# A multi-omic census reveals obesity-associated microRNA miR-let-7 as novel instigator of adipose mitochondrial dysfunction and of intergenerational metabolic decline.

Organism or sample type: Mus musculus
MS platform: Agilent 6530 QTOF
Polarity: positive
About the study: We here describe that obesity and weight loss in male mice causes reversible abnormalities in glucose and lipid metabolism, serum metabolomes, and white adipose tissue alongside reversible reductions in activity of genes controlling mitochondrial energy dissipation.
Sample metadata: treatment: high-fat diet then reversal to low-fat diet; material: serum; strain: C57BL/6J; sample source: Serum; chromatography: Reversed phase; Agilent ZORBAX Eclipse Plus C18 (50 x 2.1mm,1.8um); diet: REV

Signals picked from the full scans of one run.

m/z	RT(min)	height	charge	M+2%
238.181	6.92	7.6e2	-	-
371.262	6.92	7.3e2	-	-
121.171	6.93	9.1e2	-	-
100.157	6.93	1.6e3	-	-
393.246	6.93	1.6e3	1	-
64.081	6.93	8.1e2	-	-
353.250	6.94	7.0e2	-	-
121.140	6.94	1.6e3	-	-
145.118	6.94	8.2e2	-	-
406.201	6.95	1.0e3	-	-
297.244	6.96	9.4e2	-	-
997.693	6.96	9.1e2	1	-
178.122	6.96	7.2e2	-	-
487.174	6.96	6.6e2	-	-
455.303	6.96	1.4e3	-	-
422.323	6.96	9.8e2	-	-
321.212	6.96	9.5e2	-	-
238.183	6.96	7.9e2	-	-
104.191	6.96	7.8e2	-	-
454.294	6.97	2.2e3	-	-
114.067	6.97	1.3e3	-	-
501.165	6.97	1.2e3	-	-
100.184	6.97	8.4e2	-	-
586.313	6.97	8.2e2	-	-
518.322	6.97	3.9e3	1	-
452.519	6.98	2.6e3	1	-
147.076	6.98	8.8e2	-	-
158.152	6.98	7.4e2	-	-
335.209	6.98	7.3e2	-	-
143.033	6.98	1.9e3	-	-
341.281	6.99	7.1e2	-	-
493.148	6.99	3.0e3	1	-
555.318	6.99	1.3e3	-	-
416.294	6.99	8.4e2	-	-
707.462	6.99	8.3e2	-	-
325.226	7.00	2.6e3	-	-
366.241	7.00	1.8e3	-	-
217.104	7.00	1.4e3	-	-
59.061	7.01	1.6e3	-	-
147.982	7.01	1.0e3	-	-
124.086	7.01	1.1e3	-	-
228.269	7.02	2.7e3	-	-
546.356	7.02	1.7e3	1	-
145.113	7.02	8.2e2	-	-
90.507	7.02	8.0e2	-	-
238.180	7.02	1.3e3	-	-
261.133	7.02	8.9e2	-	-
221.152	7.03	1.5e3	-	-
458.277	7.03	1.1e3	-	-
417.300	7.03	1.1e3	-	-
294.181	7.03	8.1e2	-	-
998.692	7.03	7.1e2	-	-
862.527	7.04	1.2e3	1	32
337.230	7.04	1.0e3	-	-
980.593	7.04	7.8e2	1	-
485.194	7.04	1.3e3	-	-
182.188	7.04	9.5e2	-	-
485.190	7.05	1.5e3	-	-
195.125	7.05	7.8e2	-	-
249.184	7.07	9.6e2	-	-
391.284	7.07	7.5e2	-	-
434.333	7.07	1.5e3	-	-
417.296	7.07	1.5e3	-	-
122.095	7.07	1.4e3	-	-
100.157	7.07	1.4e3	-	-
455.307	7.08	1.2e3	-	-
186.982	7.08	8.7e2	-	-
406.205	7.08	1.4e3	-	-
458.270	7.08	9.8e2	-	-
135.003	7.08	9.0e2	-	-
663.452	7.08	7.8e2	-	-
352.319	7.09	2.4e3	-	-
257.304	7.09	8.2e2	-	-
313.235	7.09	3.5e3	-	-
396.336	7.09	8.7e2	-	-
238.182	7.09	6.9e2	-	-
440.359	7.09	6.7e2	-	-
401.284	7.09	6.7e2	-	-
357.262	7.10	2.8e3	1	-
291.254	7.10	1.6e3	-	-
145.077	7.10	1.6e3	-	-
458.276	7.10	1.1e3	-	-
329.205	7.10	8.7e2	-	-
158.155	7.10	7.5e2	-	-
308.281	7.10	2.4e3	-	-
335.275	7.10	1.4e3	-	-
239.149	7.10	7.8e2	-	-
226.950	7.11	1.4e3	-	-
396.330	7.11	1.1e3	-	-
899.442	7.11	1.1e3	-	-
294.176	7.11	7.0e2	-	-
261.131	7.12	8.7e2	-	-
121.140	7.12	1.7e3	-	-
392.172	7.12	1.1e3	-	-
209.154	7.12	9.3e2	-	-
145.113	7.12	8.6e2	-	-
195.123	7.12	8.2e2	-	-
147.075	7.13	7.5e2	-	-
407.213	7.13	6.7e2	-	-
1013.665	7.13	9.3e2	1	-
